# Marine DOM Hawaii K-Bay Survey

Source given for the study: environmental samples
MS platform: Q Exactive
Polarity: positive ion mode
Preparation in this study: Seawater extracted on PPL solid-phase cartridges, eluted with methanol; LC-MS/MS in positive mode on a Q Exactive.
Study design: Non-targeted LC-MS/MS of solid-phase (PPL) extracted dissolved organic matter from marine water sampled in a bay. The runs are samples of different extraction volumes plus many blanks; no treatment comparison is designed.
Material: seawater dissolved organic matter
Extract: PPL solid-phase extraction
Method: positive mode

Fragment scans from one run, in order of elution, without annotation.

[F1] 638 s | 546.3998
mz_values = { 85.1013, 87.0442, 89.0598, 121.0648, 133.0859, 134.0892, 147.0806, 165.0911, 177.1123, 209.1172, 247.2056, 291.2314, 292.2346, 335.2580, 403.2328, 447.3466, 529.3729, 530.3771 };
intensity_values = { 24, 12, 100, 40, 67, 5, 10, 26, 19, 11, 25, 31, 7, 6, 16, 6, 15, 7 };

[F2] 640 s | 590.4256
mz_values = { 85.1013, 87.0442, 89.0598, 121.0648, 131.0703, 133.0859, 147.0804, 149.0964, 165.0911, 177.1122, 209.1172, 247.2056, 291.2314, 292.2348, 335.2573, 447.2583, 573.4001, 574.4028 };
intensity_values = { 23, 15, 100, 26, 6, 73, 11, 6, 18, 21, 7, 24, 35, 9, 6, 8, 12, 6 };

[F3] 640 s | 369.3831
mz_values = { 85.1012, 86.0965, 95.0856, 109.1015, 121.0647, 165.0910, 227.1279, 324.3258, 325.3291, 335.2947, 369.3842 };
intensity_values = { 2, 3, 4, 2, 5, 3, 6, 100, 31, 3, 60 };

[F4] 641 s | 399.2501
mz_values = { 81.0186, 81.0700, 83.0856, 95.0855, 98.9842, 101.0961, 109.1010, 124.9994, 143.0101, 199.0728, 200.0766, 299.1612, 300.1646, 311.2935, 357.1478, 358.1503, 359.1455, 399.2545 };
intensity_values = { 3, 3, 14, 3, 9, 20, 3, 3, 9, 58, 4, 19, 4, 47, 14, 100, 40, 9 };

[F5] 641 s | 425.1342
mz_values = { 357.1471, 358.1505 };
intensity_values = { 100, 25 };

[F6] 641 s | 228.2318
mz_values = { 83.0856, 85.1012, 88.0757, 89.0789, 95.0856, 97.1012, 100.0757, 102.0913, 103.0945, 116.1069, 130.1226, 144.1382, 228.2321 };
intensity_values = { 1, 1, 13, 1, 1, 1, 1, 8, 1, 3, 1, 1, 100 };

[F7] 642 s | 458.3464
mz_values = { 85.1013, 89.0597, 93.0699, 121.0647, 133.0858, 147.0803, 165.0910, 177.1122, 209.1172, 247.2054, 291.2313, 315.1798, 316.1833, 371.1830, 378.2978, 379.3011, 441.3210, 442.3239 };
intensity_values = { 23, 85, 8, 76, 63, 10, 52, 11, 22, 16, 21, 100, 23, 10, 34, 11, 24, 8 };

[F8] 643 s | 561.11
mz_values = { 357.1470, 358.1505, 425.1344, 426.1384, 561.1075 };
intensity_values = { 100, 25, 25, 7, 8 };

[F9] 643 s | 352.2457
mz_values = { 80.9481, 81.0187, 90.9767, 94.0263, 95.0344, 108.0420, 122.0576, 136.0732, 150.0889, 164.1050, 165.1124, 166.1165, 180.0994, 192.0993, 194.1150, 195.1185, 210.1100, 230.1407 };
intensity_values = { 4, 100, 4, 24, 2, 7, 5, 7, 22, 2, 24, 3, 8, 4, 75, 10, 18, 3 };

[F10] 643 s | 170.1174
mz_values = { 79.0544, 81.0700, 89.0710, 91.0542, 93.0699, 97.1012, 100.1120, 107.0855, 108.0888, 109.0648, 111.0804, 117.0698, 125.0960, 135.0803, 136.0837, 152.1071, 153.0910, 170.1176 };
intensity_values = { 51, 14, 16, 12, 82, 13, 20, 79, 10, 16, 22, 15, 49, 100, 15, 16, 35, 16 };

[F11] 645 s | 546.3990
mz_values = { 85.1015, 87.0441, 89.0598, 121.0648, 133.0858, 135.0807, 147.0803, 149.0963, 165.0910, 177.1129, 209.1177, 247.2054, 291.2313, 292.2349, 343.2218, 403.2337, 404.2350, 529.3721 };
intensity_values = { 13, 12, 100, 52, 69, 12, 13, 9, 38, 12, 14, 12, 24, 8, 32, 30, 8, 11 };

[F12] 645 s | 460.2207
mz_values = { 81.0700, 89.0598, 95.0856, 119.0855, 135.0804, 142.9383, 184.8894, 320.2556, 321.2608, 325.1421, 378.2978, 379.3012, 380.3049, 460.2214 };
intensity_values = { 3, 2, 3, 11, 3, 2, 2, 20, 4, 10, 100, 32, 3, 16 };
